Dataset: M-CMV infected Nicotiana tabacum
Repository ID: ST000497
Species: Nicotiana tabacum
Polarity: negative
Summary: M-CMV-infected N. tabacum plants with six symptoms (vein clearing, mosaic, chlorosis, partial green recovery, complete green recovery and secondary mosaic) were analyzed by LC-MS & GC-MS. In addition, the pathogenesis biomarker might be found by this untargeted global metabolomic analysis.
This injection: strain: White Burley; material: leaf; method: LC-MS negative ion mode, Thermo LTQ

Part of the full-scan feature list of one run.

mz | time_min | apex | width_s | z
479.4 | 5.11 | 8.3e2 | 15 | -
675.5 | 5.11 | 6.6e2 | 22 | -
778.5 | 5.11 | 5.9e2 | 5 | -
632.8 | 5.11 | 5.6e2 | 3 | -
372.5 | 5.12 | 1.5e3 | 10 | -
930.7 | 5.12 | 1.4e3 | 4 | -
867.7 | 5.12 | 1.0e3 | 4 | -
406.5 | 5.12 | 9.0e2 | 9 | -
245.1 | 5.12 | 8.7e2 | 19 | -
833.3 | 5.12 | 8.0e2 | 5 | -
584.4 | 5.12 | 7.5e2 | 7 | -
713.5 | 5.12 | 7.4e2 | 2 | -
687.4 | 5.12 | 7.3e2 | 14 | -
775.3 | 5.12 | 6.4e2 | 4 | -
110.1 | 5.12 | 5.8e2 | 7 | -
582.6 | 5.12 | 5.2e2 | 3 | -
323.4 | 5.13 | 3.8e3 | 4 | -
373.3 | 5.13 | 3.7e3 | 2 | -
237.2 | 5.13 | 2.0e3 | 3 | -
501.4 | 5.13 | 1.9e3 | 4 | -
374.5 | 5.13 | 1.7e3 | 3 | -
585.4 | 5.13 | 1.1e3 | 11 | -
583.5 | 5.13 | 1.1e3 | 12 | -
410.4 | 5.13 | 1.1e3 | 8 | -
761.7 | 5.13 | 1.0e3 | 5 | -
792.5 | 5.13 | 1.0e3 | 3 | -
722.8 | 5.13 | 8.9e2 | 6 | -
586.7 | 5.13 | 8.5e2 | 7 | -
760.7 | 5.13 | 8.3e2 | 4 | -
656.7 | 5.13 | 6.1e2 | 3 | -
462.4 | 5.13 | 6.1e2 | 12 | -
497.4 | 5.13 | 2.7e3 | 3 | -
206.3 | 5.13 | 2.4e3 | 2 | -
653.4 | 5.13 | 8.5e2 | 9 | -
496.3 | 5.13 | 8.5e2 | 8 | -
174.1 | 5.13 | 6.8e2 | 6 | -
569.5 | 5.13 | 6.0e2 | 3 | -
621.2 | 5.14 | 4.9e3 | 2 | -
288.3 | 5.14 | 2.1e3 | 3 | -
549.2 | 5.14 | 1.8e3 | 2 | -
